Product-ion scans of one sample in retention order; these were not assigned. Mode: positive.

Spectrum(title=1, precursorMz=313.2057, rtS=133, ions=[(313.208, 6), (301.212, 70), (301.142, 100), (301.082, 1), (255.165, 1), (205.087, 5), (149.023, 16), (91.055, 9)])

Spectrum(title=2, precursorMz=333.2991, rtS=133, ions=[(331.219, 6), (316.250, 2), (313.202, 7), (313.170, 2), (313.144, 3), (301.298, 2), (301.211, 51), (301.139, 100), (301.072, 2), (284.260, 1), (205.086, 4), (151.096, 6), (149.023, 15), (133.105, 1), (121.105, 1)])

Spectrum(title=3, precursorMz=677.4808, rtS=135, ions=[(677.484, 100), (651.440, 1), (633.456, 59), (633.366, 2), (628.501, 9), (591.428, 3), (573.418, 23), (573.350, 2), (557.443, 1), (551.434, 1), (415.257, 1), (399.309, 1), (377.198, 1), (355.281, 2), (313.206, 1)])

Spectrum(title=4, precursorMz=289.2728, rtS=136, ions=[(274.275, 100), (274.222, 8), (274.175, 11), (274.158, 5), (257.277, 12), (256.269, 3), (239.121, 7), (230.245, 5), (221.191, 5), (221.157, 3), (191.181, 45), (161.127, 10), (139.079, 2), (135.115, 10), (135.087, 2), (133.101, 6), (121.102, 6), (107.069, 14), (95.088, 3), (93.069, 7), (59.063, 5), (57.081, 2)])

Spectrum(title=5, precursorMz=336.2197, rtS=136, ions=[(331.217, 62), (319.282, 1), (313.282, 1), (313.206, 100), (295.274, 1), (295.261, 2), (295.197, 12), (295.120, 2), (289.254, 2), (289.164, 1), (274.274, 7), (274.113, 2), (247.106, 1), (243.126, 1), (215.101, 1), (191.184, 2), (151.098, 1), (133.064, 2)])

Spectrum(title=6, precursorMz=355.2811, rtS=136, ions=[(355.283, 100), (345.234, 1), (337.308, 1), (336.226, 1), (336.131, 2), (331.216, 25), (327.223, 1), (313.206, 47), (295.193, 8), (289.260, 1), (274.274, 2)])

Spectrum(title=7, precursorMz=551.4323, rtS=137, ions=[(551.433, 11), (540.450, 100), (540.244, 2), (534.293, 5), (524.372, 43), (523.418, 9), (506.366, 2), (492.345, 2), (331.216, 3), (327.203, 48), (313.207, 7), (295.196, 2), (283.177, 3), (239.148, 2), (221.139, 1), (184.072, 1), (177.112, 5), (133.085, 5), (120.088, 1), (119.085, 2)])

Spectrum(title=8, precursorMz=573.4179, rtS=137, ions=[(573.420, 32), (551.433, 18), (551.323, 3), (551.240, 10), (540.449, 100), (540.373, 1), (534.292, 11), (524.374, 36), (523.422, 8), (506.358, 4), (471.198, 3), (453.199, 2), (414.195, 2), (331.232, 1), (331.214, 7), (327.203, 32), (317.191, 2), (313.205, 17), (310.137, 1), (295.195, 1), (283.173, 1), (237.163, 1)])

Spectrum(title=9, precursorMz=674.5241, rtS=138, ions=[(674.525, 29), (657.459, 1), (589.430, 99), (589.330, 100), (584.474, 46), (573.417, 2), (567.449, 2), (540.455, 1), (461.290, 2), (460.289, 1), (401.226, 1), (371.231, 9), (311.256, 5)])

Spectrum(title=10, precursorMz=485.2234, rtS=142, ions=[(485.221, 30), (429.159, 12), (373.099, 2), (342.373, 100), (335.178, 1), (325.312, 1), (301.140, 8), (297.124, 1), (279.114, 3), (271.205, 1), (223.051, 5)])

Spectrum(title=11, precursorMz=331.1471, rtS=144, ions=[(331.147, 18), (314.147, 4), (313.284, 4), (313.220, 2), (313.172, 2), (313.150, 5), (279.093, 3), (251.149, 2), (237.171, 2), (236.116, 2), (235.149, 22), (225.065, 2), (223.153, 3), (220.125, 18), (219.120, 3), (206.089, 3), (205.089, 9), (191.073, 1), (150.026, 3), (149.023, 100), (119.088, 1), (91.056, 3)])

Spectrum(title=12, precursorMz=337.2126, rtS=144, ions=[(331.247, 1), (331.210, 7), (331.145, 12), (314.144, 2), (313.257, 2), (313.233, 2), (313.147, 6), (279.092, 2), (251.165, 1), (251.144, 2), (250.133, 1), (237.167, 1), (236.116, 2), (235.150, 15), (223.147, 2), (220.125, 22), (206.104, 1), (206.089, 1), (205.095, 7), (150.026, 3), (149.022, 27), (59.063, 100)])

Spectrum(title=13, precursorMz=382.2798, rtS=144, ions=[(382.276, 18), (366.264, 100), (366.216, 14), (365.232, 19), (349.243, 15), (347.244, 18), (337.231, 18), (337.211, 36), (337.118, 13), (331.212, 52), (331.152, 37), (331.134, 11), (313.144, 20), (279.086, 21), (236.130, 11), (235.146, 44), (231.152, 23), (220.125, 31), (199.113, 15), (149.025, 20), (115.076, 20), (59.052, 15)])

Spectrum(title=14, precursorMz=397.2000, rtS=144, ions=[(397.204, 56), (382.308, 21), (382.272, 69), (382.242, 42), (366.264, 100), (366.223, 16), (366.196, 18), (365.251, 55), (347.259, 14), (337.217, 42), (337.128, 14), (331.146, 35), (313.170, 18), (279.102, 23), (263.128, 16), (251.140, 18), (235.150, 50), (231.158, 22), (220.125, 33), (205.091, 13), (149.024, 19), (119.087, 50)])

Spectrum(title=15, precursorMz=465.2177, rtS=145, ions=[(397.294, 100), (397.249, 4), (397.200, 3), (382.303, 6), (382.268, 4), (382.239, 6), (366.283, 4), (366.265, 9), (366.233, 5), (365.245, 4), (337.221, 7), (331.214, 5), (331.147, 27), (313.127, 4), (299.124, 4), (279.099, 3), (237.164, 7), (235.148, 35), (223.145, 6), (220.125, 11), (119.087, 3), (59.061, 3)])

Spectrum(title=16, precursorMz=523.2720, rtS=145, ions=[(523.272, 6), (501.377, 100), (496.422, 48), (479.397, 7), (283.176, 18), (239.150, 1), (235.150, 1), (177.111, 1), (59.062, 4)])

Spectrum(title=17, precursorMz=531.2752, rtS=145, ions=[(531.274, 91), (523.374, 3), (523.324, 10), (523.276, 12), (501.376, 100), (501.315, 2), (501.272, 1), (496.419, 44), (479.394, 6), (411.181, 5), (397.198, 9), (307.118, 5), (283.174, 12), (279.122, 2), (263.128, 7), (243.101, 2), (237.164, 1), (235.148, 4), (135.079, 2), (133.064, 18), (119.086, 69), (117.070, 2)])

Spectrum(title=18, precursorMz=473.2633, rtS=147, ions=[(473.268, 37), (391.340, 4), (391.298, 26), (391.233, 3), (391.214, 1), (331.139, 2), (324.233, 2), (324.211, 5), (307.216, 4), (289.195, 2), (279.162, 7), (269.225, 13), (269.128, 2), (256.263, 21), (251.048, 33), (237.156, 2), (233.034, 3), (167.032, 14), (153.068, 2), (152.053, 3), (149.023, 100), (59.062, 38)])

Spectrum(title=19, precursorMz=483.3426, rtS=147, ions=[(473.326, 15), (473.268, 10), (465.310, 10), (465.225, 1), (464.313, 28), (422.272, 2), (421.276, 9), (391.283, 3), (342.307, 28), (341.306, 100), (341.232, 2), (331.147, 6), (311.315, 3), (310.312, 9), (283.177, 2), (256.262, 2), (251.047, 2), (237.165, 1), (235.146, 7), (220.125, 2), (216.064, 2), (155.009, 1)])

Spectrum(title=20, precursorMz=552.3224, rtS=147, ions=[(552.322, 6), (540.448, 100), (523.421, 11), (483.327, 3), (482.325, 5), (473.324, 1), (342.308, 2), (341.302, 3), (327.202, 39), (283.173, 2), (239.148, 1), (221.137, 2), (177.113, 4), (133.085, 5), (88.113, 3)])

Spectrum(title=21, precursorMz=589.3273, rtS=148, ions=[(589.330, 100), (583.387, 33), (531.269, 1), (219.174, 41), (203.143, 1), (163.112, 1), (59.063, 21)])

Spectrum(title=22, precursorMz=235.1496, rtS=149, ions=[(220.130, 83), (205.096, 65), (179.107, 91), (123.052, 25), (101.060, 6), (57.073, 100)])

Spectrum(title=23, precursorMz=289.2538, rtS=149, ions=[(289.253, 100), (251.196, 6), (251.177, 6), (251.135, 7), (251.048, 34), (235.168, 41), (235.131, 7), (233.113, 12), (233.038, 4), (220.124, 16), (219.171, 4), (216.147, 4), (204.151, 13), (189.126, 42), (179.110, 15), (177.049, 6), (175.016, 6), (153.069, 7), (149.092, 10), (149.060, 5), (149.024, 9), (147.079, 8)])

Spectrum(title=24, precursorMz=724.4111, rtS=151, ions=[(724.412, 100), (722.100, 1), (695.362, 32), (88.113, 16)])

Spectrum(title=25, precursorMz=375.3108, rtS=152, ions=[(375.308, 4), (357.302, 13), (342.373, 100), (317.178, 1), (317.111, 2), (301.142, 30), (285.224, 3), (175.148, 2)])

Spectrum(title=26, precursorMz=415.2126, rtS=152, ions=[(415.211, 3), (375.309, 9), (375.212, 2), (357.302, 19), (342.373, 100), (342.312, 2), (342.248, 1), (325.314, 1), (317.111, 2), (315.227, 2), (301.141, 31), (298.349, 1), (285.217, 3), (267.217, 1), (135.080, 1), (119.086, 15)])

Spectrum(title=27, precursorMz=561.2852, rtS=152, ions=[(561.291, 9), (435.375, 7), (435.324, 6), (435.298, 4), (435.176, 7), (415.358, 3), (415.333, 7), (415.312, 5), (415.285, 4), (415.219, 11), (415.197, 5), (415.143, 48), (375.306, 5), (357.302, 22), (342.375, 100), (325.327, 3), (321.113, 4), (301.148, 28), (285.224, 7), (239.153, 8), (229.000, 3), (175.154, 3)])

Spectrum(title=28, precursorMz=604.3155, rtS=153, ions=[(604.312, 100), (561.385, 21), (561.352, 3), (561.314, 10), (435.343, 4), (435.290, 7), (435.165, 3), (415.349, 4), (415.332, 12), (415.279, 5), (415.213, 3), (415.141, 32), (400.315, 3), (398.314, 2), (375.305, 3), (375.224, 3), (357.298, 18), (342.373, 70), (341.291, 3), (301.140, 20), (239.147, 4), (74.096, 4)])

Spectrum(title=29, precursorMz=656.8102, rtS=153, ions=[(654.325, 19), (640.316, 83), (639.312, 70), (638.302, 18), (637.306, 100), (604.315, 50), (584.256, 23), (583.250, 24), (582.245, 9), (581.242, 32), (561.382, 5), (561.297, 3), (528.188, 4), (527.188, 5), (526.185, 3), (525.180, 6), (415.146, 8), (393.086, 2), (357.300, 2), (342.372, 15), (337.023, 2), (301.142, 3)])

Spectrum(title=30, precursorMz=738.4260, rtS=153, ions=[(738.420, 72), (675.263, 100), (660.296, 2), (659.280, 22), (657.336, 1), (656.331, 1), (640.316, 8), (639.313, 7), (638.314, 2), (637.306, 26), (604.318, 2), (584.248, 4), (583.263, 2), (583.237, 1), (582.248, 1), (581.245, 9), (525.181, 2), (102.128, 20), (102.090, 2), (101.107, 1)])

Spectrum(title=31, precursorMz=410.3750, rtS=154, ions=[(410.374, 4), (408.368, 45), (397.297, 4), (397.207, 2), (393.349, 6), (391.342, 70), (391.204, 3), (369.222, 1), (345.226, 3), (331.203, 3), (327.220, 7), (309.209, 2), (263.136, 1), (251.046, 16), (197.126, 5), (196.128, 6), (195.123, 100), (177.115, 5), (151.096, 3), (149.026, 2), (133.086, 8), (89.061, 1)])

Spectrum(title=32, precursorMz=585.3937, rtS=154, ions=[(585.395, 20), (531.276, 100), (411.184, 6), (397.205, 9), (307.120, 4), (263.127, 10), (261.112, 1), (243.099, 2), (235.148, 2), (221.181, 8), (220.178, 18), (219.174, 14), (133.065, 6), (119.086, 13)])

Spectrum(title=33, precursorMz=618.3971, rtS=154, ions=[(585.474, 2), (585.392, 35), (585.255, 2), (531.276, 100), (529.586, 2), (411.178, 6), (397.204, 8), (307.116, 2), (263.127, 5), (235.150, 1), (221.181, 15), (220.178, 33), (219.174, 25), (203.141, 1), (119.083, 2), (88.112, 24)])

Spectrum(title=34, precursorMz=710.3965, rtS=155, ions=[(710.395, 100), (638.304, 1), (637.313, 1), (637.288, 2), (618.379, 45), (585.490, 2), (585.391, 26), (581.265, 1), (531.274, 79), (411.181, 5), (397.203, 4), (307.118, 2), (263.126, 4), (221.181, 6), (220.178, 14), (219.173, 10), (74.098, 19)])

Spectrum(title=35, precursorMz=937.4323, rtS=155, ions=[(937.443, 100), (710.397, 43), (659.289, 94), (655.331, 2), (654.333, 3), (639.310, 1), (638.313, 8), (637.307, 12), (618.378, 9), (585.394, 5), (584.388, 4), (583.389, 7), (581.241, 2), (531.275, 14), (301.141, 46), (220.179, 2), (219.174, 5)])

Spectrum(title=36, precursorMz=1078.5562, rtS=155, ions=[(937.446, 47), (710.398, 8), (659.290, 53), (654.336, 2), (638.312, 3), (637.307, 5), (584.386, 1), (583.395, 2), (548.303, 16), (531.276, 100), (411.181, 3), (397.202, 5), (307.118, 2), (301.142, 16), (263.130, 2), (133.065, 1), (119.086, 3)])

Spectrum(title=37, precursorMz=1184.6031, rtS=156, ions=[(1184.606, 47), (1078.571, 6), (937.438, 2), (659.290, 2), (654.333, 2), (637.305, 5), (548.302, 17), (532.278, 3), (531.275, 100), (411.181, 3), (397.201, 5), (307.119, 2), (263.128, 1), (119.085, 2)])

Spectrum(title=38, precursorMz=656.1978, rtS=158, ions=[(639.313, 100), (638.312, 7), (637.303, 4), (583.391, 2), (583.251, 45), (582.248, 13), (581.244, 2), (527.188, 10), (526.186, 5), (525.180, 1), (471.124, 1), (395.093, 1), (394.091, 2), (393.086, 1), (338.028, 1), (337.024, 1)])

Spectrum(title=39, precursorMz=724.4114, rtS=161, ions=[(724.412, 100), (722.104, 1), (695.362, 29), (88.113, 16)])

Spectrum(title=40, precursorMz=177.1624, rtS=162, ions=[(177.163, 7), (161.136, 2), (161.096, 100), (159.080, 2), (155.059, 2), (149.020, 3), (146.073, 23), (145.064, 14), (143.085, 2), (135.081, 10), (134.097, 3), (133.099, 5), (131.083, 2), (131.048, 10), (128.062, 3), (121.101, 1), (121.065, 2), (121.027, 2), (119.086, 2), (107.084, 3), (98.976, 2), (91.056, 1)])

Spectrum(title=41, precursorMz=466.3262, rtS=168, ions=[(466.331, 100), (449.385, 4), (448.321, 12), (423.289, 1), (392.294, 3), (312.327, 13), (294.316, 27), (239.148, 1), (155.010, 1)])

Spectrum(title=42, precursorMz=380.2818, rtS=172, ions=[(380.282, 50), (363.317, 2), (363.298, 6), (320.319, 12), (320.224, 4), (320.109, 2), (303.290, 71), (298.282, 2), (279.139, 2), (251.051, 13), (227.240, 2), (212.238, 3), (195.123, 10), (153.068, 2), (149.022, 5), (133.089, 2), (115.075, 2), (102.128, 100), (101.060, 3), (89.062, 2), (88.112, 2), (60.083, 5)])

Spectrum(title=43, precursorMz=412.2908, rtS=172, ions=[(412.291, 100), (395.268, 57), (380.359, 13), (380.343, 9), (380.320, 11), (380.282, 80), (380.239, 13), (377.347, 10), (367.272, 14), (363.318, 9), (320.319, 11), (320.197, 10), (303.290, 75), (251.059, 8), (251.040, 18), (233.175, 9), (203.129, 10), (195.119, 19), (175.134, 26), (87.043, 17), (59.064, 9), (59.051, 23)])

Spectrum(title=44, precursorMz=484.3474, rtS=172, ions=[(467.385, 6), (467.323, 32), (412.392, 13), (412.361, 8), (412.291, 100), (395.347, 11), (395.268, 55), (380.352, 7), (380.285, 54), (367.268, 6), (363.329, 5), (363.306, 7), (333.201, 5), (320.308, 9), (303.293, 35), (251.050, 15), (233.177, 8), (217.144, 7), (175.134, 12), (133.063, 14), (101.059, 9), (59.062, 4)])

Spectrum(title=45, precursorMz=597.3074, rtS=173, ions=[(597.308, 100), (595.405, 1), (539.399, 2), (539.256, 33), (538.386, 3), (483.194, 4), (455.132, 2), (253.123, 1), (231.078, 2), (175.015, 1), (159.079, 4), (59.063, 13)])

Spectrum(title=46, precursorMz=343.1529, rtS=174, ions=[(337.275, 7), (337.216, 100), (337.175, 9), (337.102, 12), (327.292, 23), (327.284, 9), (327.264, 14), (327.189, 31), (327.168, 15), (327.075, 43), (327.008, 9), (326.073, 7), (310.231, 9), (302.143, 57), (279.104, 17), (279.090, 13), (256.170, 8), (251.007, 21), (163.076, 32), (152.055, 12), (127.083, 10), (59.062, 7)])

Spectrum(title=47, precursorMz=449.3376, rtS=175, ions=[(449.334, 5), (391.325, 2), (391.284, 17), (366.269, 8), (366.210, 1), (343.378, 3), (343.173, 4), (337.214, 3), (337.198, 2), (327.222, 2), (327.078, 4), (302.150, 2), (279.159, 3), (279.089, 2), (167.033, 13), (149.023, 100), (121.027, 1), (59.063, 11)])

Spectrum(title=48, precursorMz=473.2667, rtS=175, ions=[(473.260, 36), (449.402, 4), (449.355, 7), (449.333, 16), (449.282, 4), (406.365, 2), (391.284, 34), (366.262, 19), (343.174, 4), (337.263, 4), (337.227, 2), (337.212, 2), (327.087, 8), (326.328, 3), (310.237, 2), (301.137, 4), (279.160, 8), (279.093, 5), (167.032, 20), (149.022, 100), (88.111, 3), (59.063, 35)])

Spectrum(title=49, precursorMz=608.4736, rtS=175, ions=[(608.470, 100), (591.450, 22), (478.404, 6), (478.385, 2), (478.351, 3), (478.299, 3), (473.372, 2), (473.339, 5), (473.264, 25), (449.345, 5), (391.284, 12), (366.265, 6), (341.305, 2), (337.210, 2), (313.151, 3), (313.140, 2), (309.279, 89), (279.156, 3), (205.085, 3), (167.035, 2), (149.024, 9), (133.085, 4)])

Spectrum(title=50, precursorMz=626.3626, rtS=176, ions=[(626.356, 100), (624.347, 1), (608.469, 69), (608.393, 6), (608.295, 2), (591.444, 12), (591.408, 1), (539.260, 1), (478.389, 2), (478.363, 1), (478.258, 1), (473.337, 1), (473.266, 9), (449.330, 1), (391.285, 4), (366.264, 2), (313.147, 3), (309.278, 55), (308.294, 1), (279.158, 1), (149.024, 1), (88.113, 22)])

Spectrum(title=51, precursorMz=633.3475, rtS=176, ions=[(626.524, 1), (626.490, 2), (626.436, 3), (626.361, 100), (608.469, 43), (608.379, 2), (591.474, 2), (591.441, 6), (591.376, 1), (548.336, 1), (491.209, 1), (473.356, 1), (473.263, 6), (449.355, 1), (449.332, 2), (436.175, 2), (391.284, 1), (309.279, 23), (279.160, 1), (103.087, 2), (102.128, 3), (59.063, 5)])

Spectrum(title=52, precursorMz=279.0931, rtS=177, ions=[(279.091, 1), (205.086, 16), (149.023, 100), (121.028, 7), (57.072, 1)])

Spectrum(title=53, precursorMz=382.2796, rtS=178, ions=[(382.275, 8), (370.365, 28), (370.308, 3), (354.335, 5), (354.254, 11), (354.232, 5), (353.339, 9), (337.228, 13), (337.208, 2), (319.297, 3), (317.198, 6), (317.112, 8), (311.292, 25), (301.141, 100), (284.280, 3), (279.149, 3), (203.128, 4), (181.119, 3), (149.023, 6), (115.074, 4), (87.047, 3), (59.053, 5)])

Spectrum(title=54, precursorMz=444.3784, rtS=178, ions=[(444.378, 20), (395.332, 5), (382.325, 10), (382.311, 6), (382.288, 24), (382.252, 22), (370.371, 26), (365.240, 5), (354.350, 10), (354.245, 9), (354.196, 5), (353.342, 4), (337.221, 17), (317.185, 5), (317.117, 9), (311.291, 23), (311.183, 4), (309.224, 4), (301.140, 100), (284.263, 3), (203.130, 5), (59.062, 48)])

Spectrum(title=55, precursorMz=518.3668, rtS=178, ions=[(518.365, 22), (483.364, 14), (444.378, 46), (444.329, 19), (441.324, 20), (427.324, 11), (382.304, 11), (382.284, 30), (382.243, 12), (381.302, 59), (370.367, 22), (365.212, 7), (354.273, 7), (354.252, 13), (353.343, 12), (337.220, 25), (317.114, 11), (311.295, 30), (301.140, 96), (265.245, 8), (203.121, 9), (159.064, 100)])

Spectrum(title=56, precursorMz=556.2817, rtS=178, ions=[(539.261, 62), (518.375, 27), (518.357, 16), (501.355, 17), (444.392, 14), (444.375, 14), (441.317, 23), (382.308, 9), (382.279, 17), (381.300, 97), (373.091, 9), (370.374, 21), (354.259, 20), (337.222, 23), (311.293, 22), (301.139, 74), (269.098, 11), (265.255, 16), (253.113, 11), (159.065, 100), (133.089, 10), (131.078, 11)])

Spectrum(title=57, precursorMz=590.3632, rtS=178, ions=[(573.337, 4), (556.436, 14), (556.260, 14), (539.271, 6), (539.249, 7), (531.277, 10), (518.366, 10), (483.190, 3), (444.373, 5), (441.323, 7), (382.298, 6), (381.299, 21), (371.221, 4), (370.366, 5), (357.067, 3), (311.295, 6), (301.141, 14), (161.131, 5), (159.068, 11), (119.084, 10), (60.066, 9), (59.063, 100)])

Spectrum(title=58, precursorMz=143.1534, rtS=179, ions=[(143.154, 100), (125.107, 2), (101.110, 10), (101.104, 2), (84.082, 17), (60.048, 5), (59.071, 7), (59.061, 25)])

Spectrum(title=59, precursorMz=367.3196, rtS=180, ions=[(335.290, 4), (335.255, 10), (335.126, 41), (324.354, 3), (324.329, 3), (324.260, 5), (324.232, 9), (324.203, 5), (324.155, 4), (322.309, 3), (307.190, 4), (289.203, 6), (283.263, 11), (283.228, 5), (265.257, 7), (153.131, 5), (149.132, 3), (149.024, 12), (143.149, 7), (89.116, 35), (88.112, 100), (88.077, 4)])

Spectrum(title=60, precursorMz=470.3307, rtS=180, ions=[(453.319, 7), (413.445, 6), (413.316, 21), (413.269, 100), (413.171, 4), (408.380, 5), (408.311, 19), (396.256, 14), (391.355, 5), (391.332, 4), (391.290, 9), (371.369, 7), (367.371, 5), (335.124, 14), (301.141, 6), (276.260, 12), (266.176, 7), (250.176, 11), (236.158, 6), (195.121, 9), (175.131, 6), (149.021, 12)])

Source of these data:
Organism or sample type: Mus musculus
Sample: genotype: ABCA1/ABCG1 double knockout, RPE specific (Tyrosinase Cre); material: retinal tissue; method: QTOF positive mode; time: 1 year old; sex: female
Data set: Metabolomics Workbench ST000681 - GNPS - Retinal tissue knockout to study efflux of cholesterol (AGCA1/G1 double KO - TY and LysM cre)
